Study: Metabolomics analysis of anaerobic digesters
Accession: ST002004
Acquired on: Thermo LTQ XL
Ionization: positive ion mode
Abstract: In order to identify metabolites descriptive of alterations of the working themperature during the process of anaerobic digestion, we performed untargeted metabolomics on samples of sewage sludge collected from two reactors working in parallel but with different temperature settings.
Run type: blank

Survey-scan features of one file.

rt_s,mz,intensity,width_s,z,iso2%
941,60.045,9.8e3,5,-,-
942,158.012,2.7e5,18,-,-
942,136.940,2.0e5,30,-,-
942,326.067,1.5e4,44,-,-
942,165.116,1.0e4,17,-,-
942,260.957,8.4e3,9,-,-
944,200.027,4.0e4,41,-,-
944,338.968,2.7e4,16,-,-
945,287.116,7.7e4,12,-,-
945,98.975,3.5e4,7,-,-
945,83.060,1.4e4,25,-,-
945,98.000,1.1e4,32,-,-
946,590.425,1.6e4,49,-,-
946,256.939,1.5e4,36,-,-
946,199.001,1.5e4,32,-,-
946,568.331,1.5e4,41,-,-
946,463.303,1.1e4,61,-,-
946,157.997,8.0e3,11,-,-
947,124.095,2.6e4,61,-,-
947,158.988,1.1e4,9,-,-
947,507.328,9.9e3,18,-,-
947,139.987,9.7e3,12,-,-
947,199.941,9.1e3,42,-,-
947,159.015,8.9e3,6,-,-
947,207.158,8.8e3,6,-,-
948,166.106,1.2e5,82,-,-
948,118.086,2.1e4,16,-,-
948,278.955,2.0e4,76,-,-
948,223.010,1.1e4,13,-,-
948,200.031,1.6e4,22,-,-
948,286.483,1.1e4,11,-,-
948,164.120,1.1e4,21,-,-
948,193.142,9.9e3,12,-,-
950,200.019,5.3e4,9,-,-
950,98.975,3.9e4,6,-,-
950,123.093,8.8e3,5,-,-
950,207.488,8.5e3,8,-,-
950,172.152,7.8e3,11,-,-
950,415.957,7.0e3,5,-,-
951,104.107,1.6e4,8,-,-
951,98.974,8.4e3,12,-,-
952,287.116,6.0e4,7,-,-
952,90.525,1.3e4,6,-,-
952,165.965,1.0e4,11,-,-
952,355.945,8.6e3,30,-,-
953,200.014,1.7e4,14,-,-
953,218.974,1.1e4,21,-,-
953,356.940,8.9e3,5,-,-
954,164.080,1.4e4,33,-,-
954,155.154,1.4e4,54,-,-
954,60.045,1.4e4,7,-,-
954,330.336,1.2e4,24,-,-
954,167.964,1.0e4,12,-,-
954,320.978,8.2e3,18,-,-
955,163.132,1.2e4,19,-,-
955,196.954,1.1e4,8,-,-
955,233.078,6.9e3,13,-,-
955,100.112,6.7e3,10,-,-
956,325.073,1.7e4,12,-,-
956,321.131,1.0e4,7,-,-
956,159.999,1.5e4,13,-,-
956,139.992,1.5e4,12,-,-
956,256.951,1.5e4,45,-,-
956,330.897,1.2e4,25,-,-
956,199.982,8.5e3,9,-,-
957,512.930,8.9e3,8,-,-
958,241.000,1.7e4,6,-,-
958,267.172,8.1e3,5,-,-
958,109.076,7.9e3,14,-,-
959,158.012,2.4e5,4,1,-
959,165.965,6.3e3,5,-,-
960,77.071,2.6e4,11,-,-
960,411.322,1.1e4,13,-,-
960,200.063,7.3e3,13,-,-
960,234.917,6.4e3,6,-,-
961,64.015,1.9e5,35,-,-
961,158.987,1.9e4,12,-,-
961,81.520,9.6e3,9,-,-
961,168.123,9.2e3,18,-,-
961,185.021,8.7e3,7,-,-
961,59.066,8.2e3,24,-,-
961,356.939,7.9e3,12,-,-
962,164.140,1.3e4,28,-,-
962,59.053,8.5e3,18,-,-
964,277.477,3.5e4,4,-,-
964,112.895,2.9e4,30,-,-
964,228.001,9.6e3,7,-,-
964,200.010,8.9e3,16,-,-
964,98.965,6.6e3,17,-,-
965,287.117,7.4e4,12,-,-
965,256.947,1.6e4,13,-,-
965,232.929,1.2e4,29,-,-
965,655.381,1.2e4,9,-,-
965,83.060,1.1e4,9,-,-
965,139.986,9.1e3,5,-,-
965,459.351,8.1e3,7,-,-
965,107.055,7.8e3,5,-,-
965,568.331,1.1e4,4,-,-
965,222.026,9.6e3,24,-,-
965,419.277,9.4e3,21,-,-
